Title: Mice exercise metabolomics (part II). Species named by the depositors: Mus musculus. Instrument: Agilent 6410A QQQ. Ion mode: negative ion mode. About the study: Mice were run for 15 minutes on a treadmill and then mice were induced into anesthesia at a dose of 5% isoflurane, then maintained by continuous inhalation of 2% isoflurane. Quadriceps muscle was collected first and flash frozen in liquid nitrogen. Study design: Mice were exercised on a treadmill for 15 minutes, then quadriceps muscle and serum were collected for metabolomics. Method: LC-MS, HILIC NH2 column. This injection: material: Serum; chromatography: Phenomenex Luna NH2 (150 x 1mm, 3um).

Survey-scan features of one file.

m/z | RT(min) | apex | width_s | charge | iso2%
197.822 | 19.98 | 1.8e3 | 5 | - | -
132.946 | 19.98 | 1.3e3 | 6 | - | -
196.917 | 19.98 | 1.2e3 | 5 | - | -
487.288 | 20.03 | 1.8e3 | 5 | - | -
191.022 | 20.05 | 4.0e3 | 44 | - | -
289.912 | 20.05 | 1.0e3 | 22 | - | -
115.079 | 20.05 | 9.8e2 | 49 | - | -
211.934 | 20.05 | 9.7e2 | 32 | - | -
176.048 | 20.06 | 1.3e3 | 46 | - | -
489.280 | 20.08 | 1.2e3 | 35 | - | -
336.905 | 20.10 | 2.8e3 | 14 | - | -
287.914 | 20.11 | 1.9e3 | 10 | - | -
558.067 | 20.11 | 1.9e3 | 86 | 1 | -
503.279 | 20.11 | 1.1e3 | 9 | - | -
136.942 | 20.13 | 2.3e3 | 10 | - | -
132.942 | 20.13 | 1.4e3 | 9 | - | -
339.035 | 20.13 | 1.2e3 | 15 | - | -
193.060 | 20.13 | 9.9e2 | 12 | - | -
290.913 | 20.13 | 9.0e2 | 9 | - | -
327.023 | 20.13 | 8.9e2 | 13 | - | -
335.909 | 20.13 | 8.6e2 | 8 | - | -
257.820 | 20.15 | 1.7e3 | 29 | - | -
134.898 | 20.15 | 1.0e3 | 29 | - | -
132.939 | 20.16 | 1.6e3 | 43 | - | -
162.843 | 20.16 | 1.5e3 | 9 | - | -
248.046 | 20.16 | 1.1e3 | 13 | - | -
255.236 | 20.20 | 3.2e3 | 19 | - | -
442.020 | 20.20 | 1.9e3 | 9 | - | -
261.059 | 20.20 | 1.3e3 | 22 | - | -
461.273 | 20.20 | 9.1e2 | 31 | - | -
174.958 | 20.21 | 2.1e3 | 6 | - | -
59.017 | 20.21 | 1.4e3 | 44 | - | -
294.996 | 20.21 | 9.8e2 | 16 | - | -
285.101 | 20.21 | 9.0e2 | 15 | - | -
347.044 | 20.23 | 2.4e3 | 38 | - | -
325.022 | 20.23 | 2.1e3 | 66 | - | -
250.984 | 20.23 | 1.1e3 | 13 | - | -
332.919 | 20.23 | 1.0e3 | 23 | - | -
249.039 | 20.25 | 2.7e3 | 18 | - | -
155.949 | 20.25 | 1.2e3 | 15 | - | -
749.249 | 20.26 | 9.8e2 | 8 | 1 | -
311.910 | 20.26 | 9.3e2 | 15 | - | -
234.926 | 20.31 | 3.3e3 | 56 | - | -
336.901 | 20.33 | 3.6e3 | 44 | - | -
246.894 | 20.33 | 8.7e2 | 24 | - | -
197.810 | 20.35 | 2.0e3 | 43 | - | -
256.237 | 20.35 | 9.0e2 | 8 | - | -
196.907 | 20.36 | 1.5e3 | 54 | - | -
339.038 | 20.36 | 1.3e3 | 19 | - | -
283.267 | 20.38 | 1.5e3 | 25 | - | -
299.825 | 20.38 | 1.2e3 | 18 | - | -
268.903 | 20.38 | 1.1e3 | 27 | - | -
310.905 | 20.40 | 2.4e3 | 72 | - | -
157.126 | 20.41 | 1.4e3 | 47 | - | -
257.928 | 20.41 | 1.3e3 | 23 | - | -
295.001 | 20.41 | 1.0e3 | 7 | - | -
249.037 | 20.45 | 2.3e3 | 7 | - | -
194.910 | 20.45 | 1.3e3 | 33 | - | -
233.927 | 20.46 | 3.8e3 | 44 | - | -
248.975 | 20.46 | 2.1e3 | 35 | - | -
194.913 | 20.46 | 1.3e3 | 17 | - | -
209.937 | 20.48 | 2.0e3 | 29 | - | -
503.279 | 20.48 | 1.3e3 | 73 | - | -
219.846 | 20.48 | 1.2e3 | 13 | - | -
433.298 | 20.50 | 1.1e3 | 96 | - | -
143.110 | 20.50 | 9.4e2 | 27 | - | -
335.905 | 20.51 | 1.2e3 | 33 | - | -
327.016 | 20.51 | 9.0e2 | 15 | - | -
250.984 | 20.53 | 1.0e3 | 14 | - | -
289.915 | 20.53 | 8.8e2 | 8 | - | -
276.934 | 20.55 | 8.5e2 | 15 | - | -
136.940 | 20.56 | 2.6e3 | 50 | - | -
338.898 | 20.56 | 1.0e3 | 35 | - | -
337.904 | 20.56 | 8.7e2 | 7 | - | -
162.841 | 20.58 | 1.4e3 | 30 | - | -
547.155 | 20.60 | 2.1e3 | 6 | - | -
174.956 | 20.61 | 2.5e3 | 67 | - | -
214.916 | 20.61 | 1.7e3 | 32 | 1 | -
426.028 | 20.65 | 2.2e3 | 13 | - | -
249.039 | 20.65 | 2.1e3 | 18 | - | -
426.023 | 20.66 | 2.4e3 | 11 | - | -
310.902 | 20.66 | 2.1e3 | 9 | - | -
195.814 | 20.68 | 1.8e3 | 57 | - | -
160.845 | 20.68 | 1.6e3 | 67 | - | -
314.909 | 20.68 | 1.3e3 | 9 | - | -
283.267 | 20.71 | 1.6e3 | 28 | 1 | -
285.104 | 20.71 | 1.0e3 | 32 | - | -
364.892 | 20.73 | 3.1e3 | 107 | - | -
257.823 | 20.73 | 1.6e3 | 9 | - | -
134.896 | 20.73 | 1.3e3 | 15 | - | -
339.039 | 20.73 | 9.5e2 | 10 | - | -
247.047 | 20.75 | 4.2e3 | 9 | - | -
306.082 | 20.75 | 2.1e3 | 20 | - | -
211.934 | 20.75 | 1.0e3 | 11 | - | -
297.827 | 20.76 | 1.3e3 | 48 | - | -
132.943 | 20.76 | 1.2e3 | 9 | - | -
268.905 | 20.76 | 1.1e3 | 26 | - | -
287.919 | 20.78 | 2.0e3 | 6 | - | -
255.238 | 20.80 | 3.4e3 | 17 | - | -
289.917 | 20.80 | 1.2e3 | 7 | - | -
